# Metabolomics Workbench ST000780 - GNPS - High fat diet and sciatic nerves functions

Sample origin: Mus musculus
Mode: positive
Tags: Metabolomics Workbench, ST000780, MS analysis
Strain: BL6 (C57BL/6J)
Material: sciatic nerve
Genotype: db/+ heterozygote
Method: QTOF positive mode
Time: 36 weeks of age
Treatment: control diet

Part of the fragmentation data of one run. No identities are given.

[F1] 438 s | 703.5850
685.533 88
562.525 685
463.300 76
393.295 74
391.279 114
390.276 111
365.265 399
364.261 467
340.293 999
339.289 906
314.277 206
313.274 214
312.262 134
311.257 147

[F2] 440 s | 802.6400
784.649 71
744.587 999
703.539 51
702.542 33
661.546 92
659.598 91
605.539 63
604.543 35
418.307 148
385.275 233
341.299 31
340.293 35
339.288 51
184.074 262

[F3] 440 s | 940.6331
940.627 223
746.603 999
184.074 104

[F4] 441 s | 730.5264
728.218 46
712.551 95
589.544 688
588.542 126
587.536 73
464.305 90
463.301 88
392.283 384
391.280 598
390.276 382
341.296 678
340.293 999
339.289 717
293.302 41

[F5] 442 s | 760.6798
758.195 60
742.626 93
185.076 273
184.073 999
125.000 45
86.098 21

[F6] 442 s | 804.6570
804.649 161
746.601 999
663.570 50
417.333 61
415.320 32
388.260 21
184.073 151

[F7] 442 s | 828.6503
828.653 276
810.660 67
770.602 999
768.505 85
729.558 264
728.549 32
666.632 21
588.541 31
391.276 25
390.274 34
340.294 45
339.286 53
184.072 145

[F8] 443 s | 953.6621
953.663 178
759.632 999
184.073 165

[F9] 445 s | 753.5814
735.549 94
612.541 686
611.536 49
485.283 108
484.281 67
393.295 556
392.292 623
362.277 999
361.274 930
308.303 47
307.299 52
295.319 39
294.316 43
203.181 52

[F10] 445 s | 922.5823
922.585 999
864.643 402
862.609 33
737.643 184
728.556 525
710.555 16
587.540 76
462.288 12
390.276 98
339.290 149
195.036 168
184.074 30
116.969 13

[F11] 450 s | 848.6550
790.621 560
789.614 77
663.617 999
662.613 196
661.611 117
184.073 62

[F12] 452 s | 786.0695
783.631 32
768.631 581
767.646 91
606.580 206
605.596 22
605.547 75
590.584 26
588.569 187
576.573 38
264.269 109
184.074 999
125.001 31

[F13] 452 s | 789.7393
787.085 177
606.551 23
525.372 39
524.370 26
185.077 391
184.964 52
184.074 999
125.001 88
86.099 35

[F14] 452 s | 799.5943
789.615 77
788.610 489
782.645 687
781.633 536
764.634 999
751.524 51
658.572 65
620.590 51
619.583 207
602.580 443
601.572 148
584.572 109
262.253 195
184.073 225

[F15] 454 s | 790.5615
788.083 96
628.601 27
610.589 67
605.548 182
264.269 77
262.253 41
186.078 177
185.077 433
184.074 999
125.000 39

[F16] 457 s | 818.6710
801.659 831
783.650 20
760.582 999
656.616 189
639.609 900
638.604 252
633.579 924
621.596 434
620.594 105
603.592 29
184.074 151

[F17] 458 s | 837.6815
837.677 999
834.928 13
820.676 19
819.685 11
819.659 11
778.583 9
778.543 22
662.615 11
661.604 7
658.624 26
654.548 15
640.612 9
195.038 12
184.074 247

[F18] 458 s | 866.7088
866.715 999
808.662 49
808.582 13
790.650 164
784.589 9
681.580 17
646.615 13
628.599 72
610.596 19
264.272 11
262.051 38
185.075 7
184.073 31
59.064 21

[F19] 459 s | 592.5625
592.560 219
574.551 999
556.540 59
544.541 32
280.260 77
262.253 511
250.252 45

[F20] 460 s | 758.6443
758.642 640
740.630 34
596.596 999
578.585 675
560.578 30
312.327 31
302.306 22
284.295 61
266.285 28
184.074 90

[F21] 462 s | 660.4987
643.529 455
625.515 228
625.468 101
483.386 374
387.289 34
361.275 211
339.289 999
337.272 36
313.274 46
287.237 169
285.169 22
269.226 106
203.180 65
117.037 22

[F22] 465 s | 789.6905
787.083 101
627.607 35
609.600 27
185.076 347
184.074 999
125.000 54

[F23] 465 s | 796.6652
796.658 579
778.652 999
655.562 35
634.611 60
616.602 455
600.604 23
598.591 140
264.268 177
262.253 57
250.252 26
184.073 36

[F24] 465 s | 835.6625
835.656 999
818.670 9
817.671 43
817.641 13
777.634 23
777.606 9
776.590 149
656.623 11
655.619 36
652.598 62
641.497 25
637.601 10
185.075 14
184.072 70

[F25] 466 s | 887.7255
887.722 752
800.655 259
788.610 181
782.644 999
702.643 91
638.606 35
620.591 411
602.583 251
590.583 46
264.269 70

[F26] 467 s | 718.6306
718.629 999
701.484 38
683.609 19
683.570 28
603.526 187
577.565 13
577.549 25
577.516 307
282.277 12
265.253 23
264.266 81
252.268 34
184.074 316
100.112 258

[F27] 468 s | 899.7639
899.760 673
841.650 79
800.657 203
782.646 999
714.635 40
620.593 298
604.600 30
602.586 224
590.584 43
264.268 64

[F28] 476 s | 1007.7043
1007.705 196
813.679 999
184.073 131

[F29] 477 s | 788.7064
786.134 76
770.660 172
185.076 320
184.074 999
125.000 54
86.098 22

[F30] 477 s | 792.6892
790.122 65
630.613 347
614.619 204
612.604 682
600.601 110
444.330 31
282.278 106
264.268 999
252.268 93

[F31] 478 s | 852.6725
834.672 999
792.663 121
690.630 41
672.625 279
654.609 266
642.607 36
630.618 161
614.623 72
612.600 124
600.598 40
282.279 59
264.267 148
252.268 49
184.074 121

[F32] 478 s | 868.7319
868.725 999
865.940 16
810.676 109
792.665 391
648.624 27
630.614 173
612.604 43
264.268 47
59.063 50

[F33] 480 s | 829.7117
812.683 344
811.676 137
794.674 450
667.640 999
666.636 138
649.628 665
648.627 115
632.622 124
631.618 104
630.612 29
614.612 35
265.272 33
264.268 41
184.073 68

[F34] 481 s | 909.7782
909.776 609
849.631 24
810.676 519
792.664 999
648.625 67
630.614 384
612.604 110
491.357 25
490.356 20
264.267 93

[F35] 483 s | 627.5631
550.491 336
522.452 666
521.459 107
410.318 73
384.314 91
383.311 82
382.301 312
381.297 172
356.287 593
355.282 469
354.269 600
353.265 532
238.223 74
59.062 999

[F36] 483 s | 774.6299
633.577 999
184.072 138

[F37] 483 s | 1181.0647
1181.058 213
612.553 999
595.529 146
586.537 283
577.515 659
569.515 46
551.499 662
339.286 204
313.272 220

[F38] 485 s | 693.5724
693.568 999
691.439 7
691.361 7
675.640 29
658.592 10
633.479 9
633.460 13
578.521 126
377.234 12
321.202 7
185.080 7
59.063 195

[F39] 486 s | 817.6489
817.652 999
815.027 32
799.673 39
782.647 11
655.638 6
637.617 10
619.608 8
186.078 25
185.076 120
184.073 308
125.000 16

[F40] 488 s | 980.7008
980.708 999
963.714 31
789.695 58
786.669 321
786.601 245
668.537 26
624.628 298
609.634 29
608.634 49
606.628 34
606.615 38
195.037 390
184.073 133
116.968 25

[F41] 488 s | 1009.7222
1009.720 213
815.695 999
814.683 27
184.073 125

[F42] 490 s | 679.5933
662.537 149
602.522 98
574.488 999
573.483 114
546.463 44
408.318 643
407.315 434
382.302 525
381.298 386
380.284 104
379.286 83
264.243 52
263.237 47
59.063 439

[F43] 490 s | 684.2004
684.200 999
651.147 17
489.050 12
475.006 11
445.120 14
429.089 266
400.979 25
355.070 124
341.018 170
295.103 12
281.052 39
266.999 21
221.083 45
207.031 23

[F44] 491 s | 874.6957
816.643 771
689.639 999
184.074 85

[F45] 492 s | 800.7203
782.672 999
659.594 216
638.632 55
620.622 362
619.619 114
618.614 60
602.610 129
601.608 37
266.276 38
265.272 118
264.268 125

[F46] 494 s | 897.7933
839.725 24
839.685 50
838.624 21
837.652 37
810.657 34
798.677 433
780.662 999
712.636 71
636.621 45
618.613 354
600.602 76
479.365 30
264.269 95
207.997 22

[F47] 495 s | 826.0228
808.663 27
807.686 999
790.656 24
685.612 37
663.649 35
645.634 394
644.631 71
627.622 124
626.620 22
615.626 32
265.274 71
264.268 112
262.252 27
184.073 41

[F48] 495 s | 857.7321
857.729 999
840.695 19
839.702 195
822.681 34
799.675 45
781.671 164
695.673 18
677.654 40
660.601 43
659.638 47
658.631 17
619.620 45
265.271 18
59.063 20

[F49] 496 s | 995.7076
995.709 224
801.680 999
184.074 139

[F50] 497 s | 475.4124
475.416 272
419.385 27
419.359 999
237.081 41
205.126 38
167.071 289
163.109 94
149.059 962
107.051 563
85.102 87

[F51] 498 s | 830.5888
812.680 999
811.678 71
668.644 89
650.631 624
649.629 258
648.625 111
634.637 87
632.620 456
631.619 223
630.614 113
620.622 112
266.275 52
265.271 130
264.268 138

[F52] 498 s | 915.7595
915.753 575
828.685 282
816.644 111
810.676 999
666.638 37
648.625 324
632.628 24
630.613 250
618.616 39
264.268 69

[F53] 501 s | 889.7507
889.745 999
831.666 151
813.685 27
810.677 26
704.658 975
703.655 78
690.644 27
184.072 30
59.063 20

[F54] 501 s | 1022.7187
1022.715 999
864.640 8
828.692 115
827.705 13
810.678 170
794.679 8
648.624 54
632.638 9
630.614 35
264.266 8
195.035 369
184.074 10
116.968 17

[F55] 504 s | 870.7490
870.739 999
867.949 32
812.692 203
794.681 681
650.639 54
632.629 322
614.619 86
264.268 86
184.073 27
59.063 85

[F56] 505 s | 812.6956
812.686 195
796.956 66
796.745 73
796.526 99
794.675 999
650.638 183
632.625 855
616.632 142
614.615 447
602.618 130
368.386 61
282.278 96
264.267 244
252.267 74

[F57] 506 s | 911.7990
911.794 480
851.632 24
812.693 510
794.680 999
650.640 60
632.629 390
614.619 103
493.372 44
492.374 31
264.267 116

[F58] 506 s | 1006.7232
1006.717 999
812.686 219
794.682 439
650.639 29
632.628 164
614.619 35
264.268 32
195.036 287
116.968 18

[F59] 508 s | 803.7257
662.613 999
661.609 81
185.076 21
184.074 511

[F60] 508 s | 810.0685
792.676 620
792.654 471
791.662 375
774.665 928
662.627 763
630.617 763
548.480 444
520.453 401
492.416 362
419.350 999
392.300 405
390.271 527
264.270 475
184.077 444
